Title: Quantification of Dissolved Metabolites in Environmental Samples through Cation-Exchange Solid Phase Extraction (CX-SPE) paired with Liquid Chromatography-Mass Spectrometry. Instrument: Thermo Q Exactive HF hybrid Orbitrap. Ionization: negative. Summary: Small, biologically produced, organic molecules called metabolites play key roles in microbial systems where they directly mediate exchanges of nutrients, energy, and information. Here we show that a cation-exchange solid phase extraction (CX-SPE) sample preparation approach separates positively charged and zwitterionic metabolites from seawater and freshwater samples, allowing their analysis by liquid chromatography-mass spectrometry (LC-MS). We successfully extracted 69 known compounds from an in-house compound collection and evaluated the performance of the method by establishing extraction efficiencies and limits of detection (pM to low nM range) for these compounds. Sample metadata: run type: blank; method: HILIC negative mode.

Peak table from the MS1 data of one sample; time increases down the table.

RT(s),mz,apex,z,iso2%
1138,190.081,3.7e4,-,-
1139,61.027,7.7e4,-,-
1139,112.985,7.1e4,-,-
1139,153.030,4.9e4,-,-
1139,276.901,3.8e4,-,-
1139,215.057,3.6e4,-,-
1139,272.019,3.5e4,-,-
1140,159.011,3.6e4,-,-
1140,114.935,6.9e4,-,-
1141,227.028,4.8e4,-,-
1141,128.046,3.9e4,-,-
1141,223.073,3.6e4,-,-
1142,120.032,3.6e4,-,-
1142,99.008,3.3e4,-,-
1143,61.017,1.1e5,-,-
1146,61.116,1.3e5,-,-
1146,155.946,3.4e4,-,-
1148,227.026,5.3e4,-,-
1149,75.993,5.0e4,-,-
1151,370.864,3.4e4,-,-
1151,176.941,3.4e4,-,-
1153,125.035,2.3e5,-,-
1153,115.075,1.3e5,-,-
1153,199.073,7.9e4,-,-
1153,83.032,4.5e4,-,-
1153,157.086,3.8e4,-,-
1153,126.066,3.6e4,-,-
1153,272.019,3.4e4,-,-
1154,61.116,1.3e5,-,-
1154,254.919,7.0e4,-,-
1154,251.105,4.1e4,-,-
1154,406.903,3.8e4,-,-
1155,133.013,5.8e4,-,-
1155,61.004,5.1e4,-,-
1155,436.834,4.7e4,-,-
1155,99.925,3.7e4,-,-
1155,320.896,3.4e4,-,-
1156,61.006,5.2e4,-,-
1156,194.057,3.4e4,-,-
1158,61.027,7.0e4,-,-
